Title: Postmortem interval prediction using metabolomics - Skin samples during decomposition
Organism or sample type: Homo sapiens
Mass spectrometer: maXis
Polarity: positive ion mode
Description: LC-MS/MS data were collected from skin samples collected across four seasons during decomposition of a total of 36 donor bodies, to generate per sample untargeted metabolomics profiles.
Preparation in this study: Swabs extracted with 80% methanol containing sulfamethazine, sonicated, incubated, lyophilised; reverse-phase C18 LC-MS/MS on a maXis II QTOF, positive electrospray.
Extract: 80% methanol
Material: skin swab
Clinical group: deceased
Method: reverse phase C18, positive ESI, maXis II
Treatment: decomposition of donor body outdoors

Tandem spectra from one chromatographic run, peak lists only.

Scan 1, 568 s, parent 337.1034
• Mz = 303.267 | relInt = 4
• Mz = 337.102 | relInt = 100

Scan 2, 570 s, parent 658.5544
• Mz = 175.133 | relInt = 12
• Mz = 226.214 | relInt = 100
• Mz = 227.195 | relInt = 18
• Mz = 227.215 | relInt = 19
• Mz = 228.233 | relInt = 11
• Mz = 254.228 | relInt = 20
• Mz = 254.247 | relInt = 25
• Mz = 257.231 | relInt = 12
• Mz = 271.262 | relInt = 13
• Mz = 282.280 | relInt = 56
• Mz = 283.222 | relInt = 27
• Mz = 283.260 | relInt = 33
• Mz = 284.254 | relInt = 20
• Mz = 485.933 | relInt = 11
• Mz = 655.425 | relInt = 11
• Mz = 655.518 | relInt = 24
• Mz = 656.511 | relInt = 26
• Mz = 658.559 | relInt = 75

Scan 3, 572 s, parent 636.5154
• Mz = 173.135 | relInt = 1
• Mz = 213.129 | relInt = 1
• Mz = 227.197 | relInt = 1
• Mz = 229.160 | relInt = 2
• Mz = 255.237 | relInt = 1
• Mz = 272.219 | relInt = 1
• Mz = 325.055 | relInt = 1
• Mz = 340.259 | relInt = 1
• Mz = 342.286 | relInt = 1
• Mz = 359.197 | relInt = 1
• Mz = 383.272 | relInt = 1
• Mz = 436.296 | relInt = 1
• Mz = 526.809 | relInt = 1
• Mz = 577.409 | relInt = 1
• Mz = 601.482 | relInt = 1
• Mz = 633.469 | relInt = 1
• Mz = 634.493 | relInt = 1
• Mz = 636.510 | relInt = 100

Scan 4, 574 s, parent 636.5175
• Mz = 188.073 | relInt = 7
• Mz = 226.219 | relInt = 17
• Mz = 227.202 | relInt = 13
• Mz = 227.758 | relInt = 7
• Mz = 228.202 | relInt = 13
• Mz = 229.189 | relInt = 9
• Mz = 253.090 | relInt = 7
• Mz = 255.240 | relInt = 15
• Mz = 256.202 | relInt = 6
• Mz = 256.232 | relInt = 7
• Mz = 283.190 | relInt = 7
• Mz = 308.285 | relInt = 7
• Mz = 337.101 | relInt = 13
• Mz = 365.251 | relInt = 7
• Mz = 634.326 | relInt = 6
• Mz = 634.431 | relInt = 6
• Mz = 634.517 | relInt = 10
• Mz = 636.509 | relInt = 100

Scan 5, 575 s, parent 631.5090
• Mz = 199.170 | relInt = 4
• Mz = 227.200 | relInt = 100
• Mz = 228.203 | relInt = 20
• Mz = 255.232 | relInt = 100
• Mz = 256.233 | relInt = 22
• Mz = 283.262 | relInt = 9
• Mz = 284.274 | relInt = 2
• Mz = 317.177 | relInt = 3
• Mz = 337.096 | relInt = 2
• Mz = 629.461 | relInt = 3

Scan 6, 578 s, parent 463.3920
• Mz = 98.948 | relInt = 7
• Mz = 98.984 | relInt = 100
• Mz = 211.107 | relInt = 14
• Mz = 212.106 | relInt = 12
• Mz = 239.105 | relInt = 6
• Mz = 239.137 | relInt = 11
• Mz = 240.152 | relInt = 12
• Mz = 323.159 | relInt = 8
• Mz = 323.206 | relInt = 7
• Mz = 323.229 | relInt = 9
• Mz = 351.240 | relInt = 7
• Mz = 351.270 | relInt = 7
• Mz = 387.314 | relInt = 8
• Mz = 463.385 | relInt = 37

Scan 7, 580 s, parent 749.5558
• Mz = 175.026 | relInt = 2
• Mz = 189.118 | relInt = 2
• Mz = 227.192 | relInt = 5
• Mz = 228.081 | relInt = 3
• Mz = 269.251 | relInt = 2
• Mz = 308.169 | relInt = 2
• Mz = 309.278 | relInt = 5
• Mz = 337.109 | relInt = 2
• Mz = 338.117 | relInt = 2
• Mz = 398.970 | relInt = 3
• Mz = 467.293 | relInt = 2
• Mz = 560.332 | relInt = 3
• Mz = 586.456 | relInt = 2
• Mz = 685.514 | relInt = 2
• Mz = 745.489 | relInt = 2
• Mz = 746.565 | relInt = 2
• Mz = 747.506 | relInt = 3
• Mz = 749.554 | relInt = 100

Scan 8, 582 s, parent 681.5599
• Mz = 227.186 | relInt = 3
• Mz = 247.042 | relInt = 2
• Mz = 269.218 | relInt = 2
• Mz = 291.159 | relInt = 2
• Mz = 337.105 | relInt = 15
• Mz = 338.103 | relInt = 5
• Mz = 365.073 | relInt = 4
• Mz = 365.134 | relInt = 35
• Mz = 365.169 | relInt = 4
• Mz = 366.132 | relInt = 7
• Mz = 379.249 | relInt = 2
• Mz = 401.225 | relInt = 7
• Mz = 421.360 | relInt = 3
• Mz = 679.405 | relInt = 2
• Mz = 679.447 | relInt = 8
• Mz = 679.513 | relInt = 14
• Mz = 679.581 | relInt = 2
• Mz = 681.565 | relInt = 100

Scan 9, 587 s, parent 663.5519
• Mz = 121.102 | relInt = 3
• Mz = 190.909 | relInt = 3
• Mz = 233.078 | relInt = 2
• Mz = 260.941 | relInt = 3
• Mz = 323.182 | relInt = 3
• Mz = 337.105 | relInt = 3
• Mz = 359.170 | relInt = 2
• Mz = 365.098 | relInt = 2
• Mz = 395.232 | relInt = 2
• Mz = 411.261 | relInt = 3
• Mz = 604.499 | relInt = 2
• Mz = 624.276 | relInt = 2
• Mz = 651.023 | relInt = 2
• Mz = 660.489 | relInt = 2
• Mz = 660.574 | relInt = 2
• Mz = 661.502 | relInt = 11
• Mz = 661.544 | relInt = 4
• Mz = 663.551 | relInt = 100

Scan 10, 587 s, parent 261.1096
• Mz = 261.103 | relInt = 100

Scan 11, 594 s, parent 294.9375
• Mz = 90.980 | relInt = 26
• Mz = 115.113 | relInt = 13
• Mz = 158.940 | relInt = 32
• Mz = 158.962 | relInt = 70
• Mz = 158.991 | relInt = 18
• Mz = 226.944 | relInt = 100
• Mz = 227.270 | relInt = 5
• Mz = 230.276 | relInt = 7
• Mz = 252.275 | relInt = 17

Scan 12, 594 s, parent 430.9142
• Mz = 90.983 | relInt = 6
• Mz = 144.061 | relInt = 2
• Mz = 158.957 | relInt = 5
• Mz = 159.881 | relInt = 3
• Mz = 161.059 | relInt = 6
• Mz = 226.870 | relInt = 6
• Mz = 226.951 | relInt = 100
• Mz = 227.156 | relInt = 4
• Mz = 227.950 | relInt = 14
• Mz = 228.956 | relInt = 5
• Mz = 229.068 | relInt = 5
• Mz = 294.867 | relInt = 5
• Mz = 294.935 | relInt = 17
• Mz = 362.927 | relInt = 18
• Mz = 428.315 | relInt = 5
• Mz = 429.258 | relInt = 4
• Mz = 429.308 | relInt = 9
• Mz = 429.411 | relInt = 4

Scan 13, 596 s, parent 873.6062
• Mz = 226.951 | relInt = 3
• Mz = 243.943 | relInt = 3
• Mz = 255.231 | relInt = 3
• Mz = 262.917 | relInt = 3
• Mz = 283.018 | relInt = 3
• Mz = 378.935 | relInt = 2
• Mz = 389.198 | relInt = 3
• Mz = 397.229 | relInt = 2
• Mz = 404.921 | relInt = 2
• Mz = 430.924 | relInt = 3
• Mz = 435.252 | relInt = 2
• Mz = 498.857 | relInt = 3
• Mz = 518.129 | relInt = 3
• Mz = 531.123 | relInt = 3
• Mz = 561.469 | relInt = 2
• Mz = 711.642 | relInt = 3
• Mz = 872.059 | relInt = 3
• Mz = 873.604 | relInt = 100

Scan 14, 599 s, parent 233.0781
• Mz = 105.027 | relInt = 65
• Mz = 173.073 | relInt = 33
• Mz = 175.095 | relInt = 30
• Mz = 178.998 | relInt = 33
• Mz = 190.973 | relInt = 18
• Mz = 197.012 | relInt = 24
• Mz = 197.175 | relInt = 9
• Mz = 199.873 | relInt = 21
• Mz = 210.954 | relInt = 27
• Mz = 215.022 | relInt = 100
• Mz = 226.973 | relInt = 21
• Mz = 228.115 | relInt = 24
• Mz = 228.961 | relInt = 28
• Mz = 229.990 | relInt = 13
• Mz = 231.262 | relInt = 42

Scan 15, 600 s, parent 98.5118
• Mz = 77.993 | relInt = 40
• Mz = 87.002 | relInt = 100
• Mz = 89.954 | relInt = 32
